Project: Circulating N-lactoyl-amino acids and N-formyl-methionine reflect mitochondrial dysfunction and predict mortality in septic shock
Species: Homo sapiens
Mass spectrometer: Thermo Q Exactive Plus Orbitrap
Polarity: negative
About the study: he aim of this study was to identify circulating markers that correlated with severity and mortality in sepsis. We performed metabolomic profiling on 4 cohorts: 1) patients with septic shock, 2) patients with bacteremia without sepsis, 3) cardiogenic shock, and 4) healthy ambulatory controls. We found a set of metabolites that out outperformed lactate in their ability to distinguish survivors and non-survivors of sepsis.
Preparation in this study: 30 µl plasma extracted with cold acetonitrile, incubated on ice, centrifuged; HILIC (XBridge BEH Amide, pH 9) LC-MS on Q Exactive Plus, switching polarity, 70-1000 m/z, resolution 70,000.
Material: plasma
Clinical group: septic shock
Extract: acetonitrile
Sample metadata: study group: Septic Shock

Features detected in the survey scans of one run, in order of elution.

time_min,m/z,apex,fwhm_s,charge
6.57,418.778,3.8e4,5,-
6.57,162.049,3.8e4,10,-
6.59,402.804,3.1e5,6,-
6.59,342.876,2.6e5,7,-
6.59,544.736,1.4e5,6,-
6.59,331.839,1.3e5,5,-
6.59,484.808,1.2e5,6,-
6.59,142.051,1.1e5,6,-
6.59,382.869,1.0e5,7,-
6.59,686.667,6.9e4,5,-
6.59,143.108,6.3e4,23,-
6.59,106.041,5.8e4,23,-
6.59,130.023,5.1e4,12,-
6.59,358.851,5.0e4,6,-
6.59,664.686,4.8e4,5,-
6.59,552.951,4.8e4,5,-
6.59,276.847,4.4e4,6,-
6.59,404.800,3.9e4,5,-
6.59,158.934,3.5e4,7,-
6.61,282.948,4.0e5,9,-
6.61,240.938,2.7e5,9,-
6.61,322.941,1.6e5,5,-
6.61,306.909,1.3e5,5,-
6.61,364.951,6.8e4,9,-
6.61,224.906,5.8e4,9,-
6.61,264.899,3.6e4,7,-
6.63,195.051,8.5e5,5,-
6.63,135.030,7.8e5,6,-
6.63,94.981,6.9e5,6,-
6.63,194.906,5.8e5,15,-
6.63,145.062,5.7e5,5,-
6.63,246.981,3.8e5,5,-
6.63,165.040,3.8e5,5,-
6.63,107.045,3.3e5,5,-
6.63,204.970,2.4e5,5,-
6.63,131.046,1.3e5,5,-
6.63,147.041,1.2e5,5,-
6.63,117.929,8.6e4,6,-
6.63,143.915,7.9e4,16,-
6.63,388.913,7.6e4,5,-
6.63,404.944,7.0e4,9,-
6.63,346.902,5.2e4,9,-
6.63,470.916,4.9e4,9,-
6.63,114.980,4.8e4,17,-
6.65,147.030,3.8e5,6,-
6.65,166.984,1.7e5,5,-
6.65,130.087,7.8e4,23,-
6.67,335.047,8.5e5,3,-
6.67,112.937,7.1e5,5,-
6.67,373.010,1.8e5,4,-
6.67,114.055,1.7e5,4,-
6.67,175.025,8.3e4,5,-
6.69,347.003,4.3e5,20,-
6.71,145.540,7.7e5,6,-
6.71,143.082,7.2e5,6,-
6.71,114.056,4.2e5,5,-
6.71,141.013,2.2e5,11,-
6.71,636.085,2.0e5,8,-
6.71,101.048,1.9e5,6,-
6.71,116.072,1.8e5,62,-
6.71,123.545,1.7e5,6,-
6.73,643.103,8.9e5,8,1
6.73,203.104,8.1e5,6,-
6.73,157.098,7.2e5,5,-
6.73,426.997,6.8e5,6,-
6.73,82.259,6.1e5,6,-
6.73,77.298,5.9e5,6,-
6.73,169.977,4.9e5,6,-
6.73,233.078,4.9e5,5,-
6.73,366.986,4.6e5,6,-
6.73,86.025,4.5e5,6,-
6.73,215.067,4.4e5,6,-
6.73,292.100,4.4e5,5,-
6.73,337.021,4.0e5,6,-
6.73,132.030,3.4e5,9,-
6.73,168.006,3.4e5,6,-
6.73,284.032,3.0e5,6,-
6.73,88.039,2.9e5,7,-
6.73,244.001,2.8e5,8,-
6.73,255.233,2.6e5,73,-
6.73,73.023,2.5e5,6,-
6.73,189.088,2.3e5,8,-
6.73,86.024,2.2e5,6,-
6.73,96.009,2.0e5,277,-
6.73,100.040,1.8e5,7,-
6.73,87.032,1.5e5,7,-
6.75,681.049,6.7e5,5,-
6.75,369.060,6.6e5,7,-
6.75,288.394,4.0e5,8,-
6.75,311.019,3.7e5,7,-
6.75,75.009,3.0e5,27,-
6.75,625.114,2.8e5,6,-
6.75,174.041,1.3e5,8,-
6.77,973.138,1.0e5,12,-
6.79,205.035,6.9e5,7,-
6.79,209.030,1.8e5,20,-
6.79,935.193,1.3e5,8,1
6.81,87.009,6.6e5,5,-
6.81,127.001,9.5e4,17,-
6.81,122.025,9.1e4,191,-
6.81,353.017,6.0e4,7,-
6.82,100.986,2.1e5,8,-
6.82,190.990,1.7e5,5,-
6.82,307.078,1.6e5,6,-
6.82,272.071,1.5e5,9,-
6.82,191.110,1.2e5,8,-
6.82,191.051,1.2e5,17,-
6.82,331.078,9.7e4,5,-
6.82,219.014,9.0e4,6,-
6.82,142.996,7.9e4,76,-
6.82,90.028,5.5e4,463,-
6.82,152.046,3.8e4,101,-
6.82,235.046,3.2e4,9,-
6.84,87.009,8.8e5,13,1
6.84,73.029,6.0e5,33,-
6.84,703.032,1.2e5,12,-
6.84,141.023,8.8e4,20,-
6.84,217.016,8.7e4,11,-
6.84,606.159,6.7e4,7,-
6.84,519.039,6.6e4,6,-
6.84,979.154,4.2e4,8,-
6.84,743.050,4.1e4,9,-
6.84,140.960,3.6e4,6,-
6.86,294.993,8.3e5,13,1
6.86,129.019,8.3e5,45,1
6.86,85.029,6.0e5,8,-
6.86,91.030,2.4e5,22,-
6.86,665.085,2.0e5,12,-
6.86,250.986,1.8e5,14,-
6.86,337.040,1.4e5,9,-
6.86,627.138,1.4e5,13,1
6.86,411.032,1.1e5,8,-
6.86,221.067,1.0e5,47,-
6.86,305.063,7.8e4,5,-
6.86,94.005,5.9e4,7,-
6.86,130.998,4.6e4,11,-
6.86,92.975,4.6e4,7,-
6.86,527.022,3.8e4,5,-
6.86,181.045,3.2e4,5,-
6.88,449.152,4.8e5,6,1
6.88,293.997,2.6e5,12,-
6.88,687.067,1.2e5,13,1
6.88,213.001,1.1e5,80,-
6.88,126.017,1.0e5,279,-
6.88,224.072,7.3e4,5,-
6.88,725.015,6.4e4,13,-
6.88,505.092,4.6e4,14,-
6.88,671.101,4.0e4,16,-
6.88,521.057,3.8e4,12,-
6.88,216.019,3.5e4,6,-
6.90,273.942,4.0e4,11,-
6.90,658.068,3.7e4,22,-
6.90,149.055,3.3e4,19,-
6.92,191.048,1.5e5,12,-
6.92,392.131,7.9e4,5,-
6.92,190.993,7.7e4,19,-
6.92,189.588,3.4e4,12,-
6.92,538.015,3.4e4,12,-
6.92,470.961,3.3e4,13,-
6.94,99.007,9.2e5,7,-
6.94,147.030,4.7e5,16,1
6.94,433.014,3.8e5,21,-
6.94,194.027,1.2e5,14,-
6.94,115.004,1.1e5,80,-
6.94,191.001,6.3e4,19,-
6.94,191.042,5.2e4,11,-
6.94,191.060,4.9e4,8,-
6.94,731.031,4.7e4,14,-
6.94,482.102,4.7e4,7,-
6.94,538.979,4.1e4,16,-
6.94,680.049,3.8e4,10,-
6.94,84.029,3.7e4,69,-
6.94,148.040,3.4e4,30,-
6.96,357.029,2.6e5,36,1
6.96,143.915,1.2e5,73,-
6.96,126.905,8.2e4,185,-
6.96,196.975,7.7e4,6,-
6.96,649.119,5.8e4,17,-
6.96,247.057,5.5e4,7,-
6.96,120.057,5.3e4,129,-
6.96,199.170,4.7e4,304,-
6.96,293.135,4.1e4,11,-
6.96,541.022,3.8e4,11,-
6.96,111.013,3.7e4,7,-
6.96,162.049,3.3e4,12,-
6.98,190.934,1.6e5,10,-
6.98,515.017,7.7e4,23,-
6.98,373.003,7.4e4,43,-
6.98,351.021,7.1e4,61,-
6.98,473.007,6.9e4,28,-
6.98,709.049,6.4e4,14,-
6.98,299.155,6.2e4,8,-
6.98,134.018,6.1e4,60,-
6.98,521.035,4.1e4,17,-
6.98,527.074,4.0e4,17,-
7.00,119.035,6.4e5,13,-
7.00,439.032,1.2e5,38,-
7.00,118.942,1.1e5,56,-
7.00,117.016,8.8e4,61,-
7.00,200.945,7.7e4,69,-
